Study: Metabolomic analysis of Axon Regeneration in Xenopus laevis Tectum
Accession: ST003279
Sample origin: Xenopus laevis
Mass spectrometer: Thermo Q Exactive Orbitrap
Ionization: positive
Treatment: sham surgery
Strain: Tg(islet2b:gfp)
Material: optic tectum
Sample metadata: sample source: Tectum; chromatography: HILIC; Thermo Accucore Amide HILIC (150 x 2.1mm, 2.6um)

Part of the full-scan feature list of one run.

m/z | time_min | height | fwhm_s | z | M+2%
396.3305 | 1.74 | 2.7e5 | 3 | - | -
479.0938 | 1.74 | 2.7e5 | 5 | - | -
303.1405 | 1.74 | 2.7e5 | 9 | - | -
474.2679 | 1.74 | 2.7e5 | 3 | - | -
629.3123 | 1.74 | 2.6e5 | 9 | - | -
460.3096 | 1.74 | 2.6e5 | 4 | - | -
569.3128 | 1.74 | 2.5e5 | 3 | - | -
270.2419 | 1.74 | 2.5e5 | 5 | - | -
506.3228 | 1.74 | 2.4e5 | 8 | - | -
212.2001 | 1.74 | 2.4e5 | 5 | - | -
272.2574 | 1.74 | 2.3e5 | 8 | - | -
182.0543 | 1.74 | 2.3e5 | 7 | - | -
91.0536 | 1.74 | 2.3e5 | 4 | - | -
156.0416 | 1.74 | 2.3e5 | 4 | - | -
586.4502 | 1.74 | 2.3e5 | 4 | - | -
169.1694 | 1.74 | 2.3e5 | 7 | - | -
159.1123 | 1.74 | 2.2e5 | 3 | - | -
389.2495 | 1.74 | 2.2e5 | 4 | - | -
474.2893 | 1.74 | 2.2e5 | 4 | - | -
698.5325 | 1.74 | 2.2e5 | 6 | - | -
210.1329 | 1.74 | 2.2e5 | 5 | - | -
391.1919 | 1.74 | 2.2e5 | 8 | - | -
630.4763 | 1.74 | 2.1e5 | 7 | - | -
437.1921 | 1.74 | 2.1e5 | 6 | - | -
328.1378 | 1.74 | 2.1e5 | 4 | - | -
206.1017 | 1.74 | 2.1e5 | 3 | - | -
495.0886 | 1.74 | 2.0e5 | 5 | - | -
946.7738 | 1.74 | 2.0e5 | 5 | - | -
394.3221 | 1.74 | 2.0e5 | 6 | - | -
608.3828 | 1.79 | 5.1e5 | 7 | 1 | -
565.3604 | 1.79 | 3.5e5 | 7 | - | -
284.3191 | 1.79 | 2.5e5 | 7 | - | -
115.1229 | 1.79 | 2.2e5 | 7 | - | -
516.3874 | 1.79 | 2.0e5 | 7 | - | -
648.3770 | 1.79 | 1.5e5 | 4 | - | -
622.4406 | 1.79 | 1.4e5 | 9 | - | -
529.2697 | 1.79 | 1.4e5 | 5 | - | -
753.5157 | 1.79 | 1.4e5 | 6 | - | -
740.4324 | 1.79 | 1.3e5 | 9 | - | -
701.4216 | 1.79 | 1.3e5 | 5 | - | -
522.3363 | 1.79 | 1.3e5 | 6 | - | -
572.4344 | 1.79 | 1.2e5 | 7 | - | -
874.5248 | 1.79 | 1.2e5 | 7 | - | -
548.3619 | 1.79 | 1.2e5 | 6 | - | -
465.3481 | 1.79 | 1.2e5 | 6 | - | -
560.4132 | 1.79 | 1.1e5 | 5 | - | -
280.1897 | 1.79 | 1.1e5 | 7 | - | -
428.3353 | 1.79 | 1.1e5 | 7 | - | -
284.3217 | 1.97 | 3.8e5 | 14 | - | -
103.0949 | 2.00 | 1.4e6 | 5 | - | -
81.9882 | 2.00 | 1.2e6 | 5 | - | -
294.2784 | 2.00 | 6.0e5 | 7 | - | -
284.3431 | 2.00 | 5.8e5 | 8 | - | -
284.3408 | 2.00 | 5.7e5 | 6 | - | -
677.3214 | 2.00 | 5.2e5 | 6 | - | -
676.3285 | 2.00 | 4.9e5 | 10 | - | -
115.1229 | 2.00 | 4.8e5 | 7 | - | -
498.2374 | 2.00 | 4.0e5 | 6 | - | -
284.2575 | 2.00 | 3.8e5 | 12 | - | -
484.3826 | 2.00 | 3.4e5 | 7 | - | -
528.2762 | 2.00 | 3.1e5 | 3 | - | -
613.3384 | 2.00 | 3.0e5 | 6 | - | -
380.3357 | 2.00 | 2.4e5 | 7 | - | -
97.0398 | 2.00 | 2.0e5 | 6 | - | -
511.0837 | 2.00 | 2.0e5 | 5 | - | -
701.4221 | 2.00 | 1.9e5 | 7 | - | -
615.3248 | 2.02 | 5.8e5 | 7 | - | -
440.4083 | 2.05 | 1.4e6 | 4 | 1 | -
302.2832 | 2.05 | 1.4e6 | 4 | - | -
258.2782 | 2.05 | 1.4e6 | 5 | - | -
251.1845 | 2.05 | 1.4e6 | 6 | - | -
527.2728 | 2.05 | 1.4e6 | 4 | - | -
270.3145 | 2.05 | 1.4e6 | 5 | - | -
139.0498 | 2.05 | 1.3e6 | 5 | - | -
158.1535 | 2.05 | 1.3e6 | 6 | - | -
483.2468 | 2.05 | 1.3e6 | 6 | - | -
537.3380 | 2.05 | 1.3e6 | 6 | 1 | -
481.2603 | 2.05 | 1.3e6 | 6 | - | -
685.3902 | 2.05 | 1.3e6 | 7 | 1 | -
786.4737 | 2.05 | 1.3e6 | 4 | 1 | 35
91.0544 | 2.05 | 1.3e6 | 6 | - | -
233.0778 | 2.05 | 1.3e6 | 6 | - | -
240.1798 | 2.05 | 1.3e6 | 5 | - | -
75.1003 | 2.05 | 1.3e6 | 7 | - | -
280.2990 | 2.05 | 1.2e6 | 7 | - | -
371.0910 | 2.05 | 1.2e6 | 6 | - | -
460.2675 | 2.05 | 1.2e6 | 4 | 1 | -
186.1847 | 2.05 | 1.2e6 | 5 | - | -
114.1277 | 2.05 | 1.2e6 | 4 | - | -
268.2108 | 2.05 | 1.2e6 | 6 | - | -
719.3509 | 2.05 | 1.2e6 | 6 | - | -
368.3511 | 2.05 | 1.2e6 | 6 | - | -
127.1228 | 2.05 | 1.2e6 | 5 | - | -
119.1178 | 2.05 | 1.2e6 | 6 | - | -
331.2078 | 2.05 | 1.2e6 | 6 | - | -
195.1486 | 2.05 | 1.1e6 | 5 | - | -
472.3617 | 2.05 | 1.1e6 | 4 | - | -
438.3774 | 2.05 | 1.1e6 | 4 | - | -
752.5127 | 2.05 | 1.1e6 | 4 | 1 | -
172.1690 | 2.05 | 1.1e6 | 6 | - | -
